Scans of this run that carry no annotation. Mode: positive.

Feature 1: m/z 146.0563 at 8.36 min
Dominant, above 40% of base peak:
104.046	131.060	146.060
Intermediate, 10-40%:
117.059	118.069
Minor, below 10%:
89.032	91.045	103.044	105.051	106.054	114.032	119.051	120.080	128.046	132.064	144.047

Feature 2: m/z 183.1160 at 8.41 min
Dominant, above 40% of base peak:
121.076	123.093
Intermediate, 10-40%:
94.064	95.060	104.053	108.073	109.075	110.077	118.059	122.064	136.091	139.088
Minor, below 10%:
96.032	107.061	111.054	114.081	116.055	117.064	128.040	137.081	165.098	168.106

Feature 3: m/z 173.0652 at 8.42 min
Dominant, above 40% of base peak:
97.061	102.042	114.084	129.050
Intermediate, 10-40%:
96.074	98.088	101.078	103.048	108.102	109.085	111.036	115.052	125.054	126.092	128.049	130.056	133.049
Minor, below 10%:
91.050	98.017	105.057	109.998	131.060

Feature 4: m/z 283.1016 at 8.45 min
Dominant, above 40% of base peak:
267.109
Intermediate, 10-40%:
117.050	123.074	182.089	249.101	266.114	268.104
Minor, below 10%:
103.068	104.046	115.052	118.070	128.045	130.076	134.067	167.076	206.105	250.099	265.109	269.090	281.115

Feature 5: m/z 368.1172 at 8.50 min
Dominant, above 40% of base peak:
97.074	125.072	136.068	153.075	366.163
Intermediate, 10-40%:
98.053	101.062	103.048	106.058	108.038	109.099	110.064	121.059	124.115	126.083	128.044	132.039	134.073	146.055	159.060	351.118	352.148

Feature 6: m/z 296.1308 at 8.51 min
Dominant, above 40% of base peak:
164.095
Intermediate, 10-40%:
120.043	121.049	296.135
Minor, below 10%:
94.035	122.057	123.066	149.070	165.097

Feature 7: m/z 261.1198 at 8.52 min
Dominant, above 40% of base peak:
107.048
Intermediate, 10-40%:
136.074	261.124
Minor, below 10%:
91.049	98.055	108.051	113.072	119.048	137.075	155.081

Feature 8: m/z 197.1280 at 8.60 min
Dominant, above 40% of base peak:
98.049	100.076	101.058	105.067	107.052	111.028	124.109	127.043	130.063	137.111	149.103
Intermediate, 10-40%:
94.052	97.036	108.036	109.050	120.037	121.040	122.064	132.051	153.144	155.068	179.053

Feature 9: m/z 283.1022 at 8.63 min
Dominant, above 40% of base peak:
267.111
Intermediate, 10-40%:
123.079	147.093	249.101	268.112
Minor, below 10%:
91.048	105.071	106.072	108.035	115.050	121.043	122.081	130.062	132.060	133.076	143.082	182.087	263.130	265.105	266.124	281.053	281.128

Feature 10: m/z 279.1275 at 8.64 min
Dominant, above 40% of base peak:
147.092
Intermediate, 10-40%:
131.058	132.067	148.096
Minor, below 10%:
120.079

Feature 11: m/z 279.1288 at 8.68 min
Dominant, above 40% of base peak:
147.092
Intermediate, 10-40%:
132.066	148.095
Minor, below 10%:
120.079	131.059

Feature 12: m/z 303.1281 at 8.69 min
Dominant, above 40% of base peak:
285.123
Intermediate, 10-40%:
121.065	130.066	286.121
Minor, below 10%:
91.054	103.052	105.033	108.046	115.050	123.051	140.044	146.066	283.104

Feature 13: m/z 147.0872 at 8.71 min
Dominant, above 40% of base peak:
91.050	131.051	132.061
Intermediate, 10-40%:
104.037	114.004
Minor, below 10%:
135.984

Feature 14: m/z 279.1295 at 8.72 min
Dominant, above 40% of base peak:
147.092
Intermediate, 10-40%:
132.066	148.094
Minor, below 10%:
120.078	131.059

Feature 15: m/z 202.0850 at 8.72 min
Dominant, above 40% of base peak:
101.053	102.092	103.047	104.044	105.038	106.033	108.048	109.021	112.033	113.034	115.049	117.072	121.021	123.060	124.032	124.991	130.058	173.099	183.090	186.098
Intermediate, 10-40%:
95.997	116.062

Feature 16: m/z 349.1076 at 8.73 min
Dominant, above 40% of base peak:
121.064
Intermediate, 10-40%:
103.050	122.071	130.060
Minor, below 10%:
91.051	92.050	93.065	108.095	113.116	118.063	120.036	125.060	132.078	138.092	150.054	162.065	169.065	303.219	315.119	331.132	332.126	347.174

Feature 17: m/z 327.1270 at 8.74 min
Dominant, above 40% of base peak:
107.045
Intermediate, 10-40%:
96.075	103.054	105.065	108.065	114.039	119.057	121.066	132.065	134.056	136.079	147.093	299.140	300.136
Minor, below 10%:
91.045	122.055	130.058	131.069	143.045	146.043	309.120	313.854

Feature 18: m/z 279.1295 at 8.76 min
Dominant, above 40% of base peak:
147.092
Intermediate, 10-40%:
132.067	148.094
Minor, below 10%:
120.079	131.059

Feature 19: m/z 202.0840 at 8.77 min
Dominant, above 40% of base peak:
118.053	122.053	124.053	127.045	130.056	131.062	147.089	155.059
Intermediate, 10-40%:
89.028	91.050	93.057	105.049	111.031	112.027	114.026	115.060	117.062	119.064	123.086	129.020	140.033	168.062

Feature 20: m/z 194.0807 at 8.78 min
Dominant, above 40% of base peak:
107.048	134.062
Intermediate, 10-40%:
106.057	108.050	117.051	135.054
Minor, below 10%:
116.046	128.103	133.057	136.074	137.057	152.077

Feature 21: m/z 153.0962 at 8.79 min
Dominant, above 40% of base peak:
123.086	135.085
Intermediate, 10-40%:
96.063	106.060	107.063	108.066	109.064	110.081	121.076	122.081	125.109	126.052
Minor, below 10%:
123.946	133.971	136.009

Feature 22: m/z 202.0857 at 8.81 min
Dominant, above 40% of base peak:
91.052	114.027	117.061	120.041	125.081	128.016
Intermediate, 10-40%:
99.038	105.069	110.000	112.083	115.033	116.045	119.113	123.057	129.031	130.037	141.081	142.158	143.066	144.069	160.038	170.060

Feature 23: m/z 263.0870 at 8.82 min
Dominant, above 40% of base peak:
107.049	123.079
Intermediate, 10-40%:
91.049	103.052	108.056	113.075	121.064	122.068	136.074	261.123
Minor, below 10%:
98.057	119.047	120.078	124.079

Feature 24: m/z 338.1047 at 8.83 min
Dominant, above 40% of base peak:
107.048	121.062	130.066
Intermediate, 10-40%:
98.052	103.053	108.037	117.055	120.062	132.072	138.090	158.067	160.074	165.073	248.040	261.123	262.135	278.105	319.146	336.126	336.225
Minor, below 10%:
97.061	127.107

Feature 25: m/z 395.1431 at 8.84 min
Dominant, above 40% of base peak:
121.063	263.105
Intermediate, 10-40%:
91.050	103.049	107.049	118.085	122.064	147.085	173.109	261.137
Minor, below 10%:
123.073	125.098	138.082	139.093	149.024	180.114	217.099	264.122	349.096	379.109	393.086	393.243

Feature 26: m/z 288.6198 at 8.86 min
Dominant, above 40% of base peak:
110.059
Intermediate, 10-40%:
121.059
Minor, below 10%:
91.049	103.050	109.073	112.062	131.047	272.104

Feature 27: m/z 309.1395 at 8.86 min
Dominant, above 40% of base peak:
309.143
Intermediate, 10-40%:
121.065	130.155	147.093	291.133
Minor, below 10%:
103.053	112.022	116.057	120.080	122.063	131.059	132.066	145.079	173.110	178.105	264.058	265.049	277.127	289.116	292.140	293.134	307.175

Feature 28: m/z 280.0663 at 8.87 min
Dominant, above 40% of base peak:
147.091
Intermediate, 10-40%:
132.067	148.095
Minor, below 10%:
120.077	131.058

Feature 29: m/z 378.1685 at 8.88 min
Dominant, above 40% of base peak:
121.064	202.085
Intermediate, 10-40%:
103.050	122.066
Minor, below 10%:
91.050	93.071	134.011	138.105	180.103	361.139

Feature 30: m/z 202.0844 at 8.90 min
Dominant, above 40% of base peak:
91.047	95.080	100.107	114.015	115.052	129.057	130.063	143.072
Intermediate, 10-40%:
90.039	96.069	103.058	105.039	112.019	123.047	125.063	128.018	132.994	134.102	136.027	140.015	142.163	146.102

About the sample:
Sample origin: Streptomyces
Mass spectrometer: GCT
Study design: Streptomyces isolates were obtained from marine sponges around an island and profiled by mass spectrometry. The runs are four different isolates without replicates or a designed comparison.
This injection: material: bacterial culture isolated from marine sponge; setting: marine sponge-associated
Dataset: Streptomyces from around Sabang island
